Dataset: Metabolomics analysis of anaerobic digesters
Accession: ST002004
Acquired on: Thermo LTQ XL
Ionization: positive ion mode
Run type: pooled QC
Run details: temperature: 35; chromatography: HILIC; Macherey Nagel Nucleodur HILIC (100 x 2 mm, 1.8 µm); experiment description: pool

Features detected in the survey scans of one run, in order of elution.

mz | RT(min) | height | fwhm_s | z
88.063 | 1.28 | 4.5e4 | 15 | -
243.097 | 1.28 | 1.1e4 | 26 | -
165.112 | 1.28 | 1.1e4 | 6 | -
240.152 | 1.28 | 1.0e4 | 6 | -
261.130 | 1.30 | 1.3e4 | 33 | -
90.060 | 1.30 | 1.2e4 | 7 | -
90.060 | 1.31 | 1.3e4 | 16 | -
340.047 | 1.33 | 2.2e4 | 43 | -
52.087 | 1.33 | 2.0e4 | 7 | -
342.044 | 1.33 | 9.8e3 | 18 | -
210.133 | 1.36 | 3.5e4 | 38 | -
127.050 | 1.36 | 1.2e4 | 5 | -
151.096 | 1.39 | 1.1e5 | 19 | -
176.099 | 1.39 | 1.1e4 | 20 | -
212.149 | 1.41 | 3.7e4 | 52 | -
193.106 | 1.41 | 9.0e3 | 29 | -
168.122 | 1.42 | 4.1e4 | 37 | -
105.090 | 1.42 | 1.6e4 | 28 | -
217.104 | 1.44 | 1.8e4 | 49 | -
124.087 | 1.45 | 8.5e3 | 9 | -
195.087 | 1.47 | 8.2e3 | 39 | -
59.060 | 1.50 | 2.1e5 | 24 | -
88.075 | 1.51 | 1.7e5 | 80 | -
175.096 | 1.51 | 1.2e5 | 33 | -
438.378 | 1.54 | 1.5e4 | 77 | -
245.076 | 1.56 | 1.0e4 | 32 | -
159.043 | 1.62 | 3.0e4 | 74 | -
512.414 | 1.62 | 8.9e3 | 5 | -
164.110 | 1.65 | 1.9e5 | 13 | -
124.087 | 1.65 | 8.7e3 | 23 | -
74.096 | 1.67 | 1.1e5 | 112 | -
59.060 | 1.70 | 2.2e5 | 4 | -
79.989 | 1.70 | 1.4e5 | 47 | -
452.394 | 1.73 | 1.1e4 | 33 | -
391.284 | 1.73 | 9.2e3 | 19 | -
370.295 | 1.73 | 8.8e3 | 35 | -
71.037 | 1.76 | 2.7e4 | 6 | -
306.263 | 1.76 | 1.9e4 | 129 | -
354.284 | 1.77 | 8.2e3 | 24 | -
164.110 | 1.79 | 2.1e5 | 34 | -
142.016 | 1.79 | 2.2e4 | 48 | -
81.987 | 1.79 | 9.1e3 | 5 | -
90.060 | 1.80 | 1.3e4 | 33 | -
338.050 | 1.83 | 2.9e4 | 33 | -
123.092 | 1.83 | 2.2e4 | 6 | -
114.091 | 1.83 | 1.4e4 | 29 | -
59.060 | 1.85 | 2.0e5 | 11 | -
709.073 | 1.85 | 4.3e4 | 32 | -
717.061 | 1.85 | 3.9e4 | 32 | -
165.113 | 1.85 | 1.1e4 | 32 | -
52.087 | 1.88 | 2.2e4 | 17 | -
283.049 | 1.88 | 1.8e4 | 32 | -
232.043 | 1.90 | 1.1e4 | 35 | -
414.321 | 1.90 | 1.0e4 | 16 | -
177.043 | 1.91 | 3.0e5 | 32 | -
713.067 | 1.91 | 9.2e4 | 33 | 1
285.046 | 1.91 | 2.8e4 | 32 | -
340.047 | 1.91 | 2.5e4 | 24 | -
179.040 | 1.93 | 2.9e5 | 16 | -
336.053 | 1.93 | 1.6e4 | 16 | -
90.060 | 1.93 | 1.1e4 | 13 | -
230.046 | 1.93 | 9.8e3 | 36 | -
496.419 | 1.93 | 9.3e3 | 50 | -
468.389 | 1.93 | 8.5e3 | 24 | -
126.037 | 1.93 | 8.3e3 | 29 | -
711.069 | 1.94 | 8.3e4 | 33 | -
88.063 | 1.94 | 4.7e4 | 31 | -
141.066 | 1.94 | 1.6e4 | 21 | -
194.070 | 1.94 | 1.1e4 | 14 | -
287.043 | 1.96 | 1.6e4 | 32 | -
105.090 | 1.96 | 1.5e4 | 16 | -
526.430 | 1.96 | 1.1e4 | 22 | -
165.113 | 1.99 | 1.2e4 | 9 | -
719.058 | 2.02 | 2.0e4 | 32 | -
52.087 | 2.03 | 2.1e4 | 6 | -
143.063 | 2.05 | 1.1e4 | 25 | -
370.295 | 2.06 | 8.5e3 | 18 | -
287.116 | 2.08 | 2.4e4 | 39 | -
124.040 | 2.08 | 1.1e4 | 29 | -
721.055 | 2.08 | 8.9e3 | 38 | -
707.075 | 2.09 | 1.3e4 | 33 | -
59.060 | 2.11 | 2.1e5 | 5 | -
60.044 | 2.11 | 2.0e5 | 49 | -
79.989 | 2.11 | 1.9e5 | 12 | -
59.060 | 2.14 | 1.8e5 | 9 | -
105.090 | 2.15 | 1.1e4 | 6 | -
142.016 | 2.17 | 2.1e4 | 27 | -
81.987 | 2.18 | 9.5e3 | 15 | -
240.152 | 2.20 | 1.7e4 | 51 | -
181.037 | 2.21 | 5.5e4 | 34 | -
136.061 | 2.21 | 4.6e4 | 29 | -
268.097 | 2.25 | 8.5e3 | 31 | -
164.110 | 2.28 | 2.1e5 | 6 | -
239.148 | 2.28 | 2.0e5 | 91 | -
266.124 | 2.28 | 2.4e4 | 41 | -
59.060 | 2.29 | 2.3e5 | 10 | -
60.044 | 2.29 | 2.3e5 | 11 | -
193.143 | 2.29 | 8.5e3 | 26 | -
219.122 | 2.31 | 3.0e4 | 82 | -
256.175 | 2.32 | 6.1e4 | 87 | -
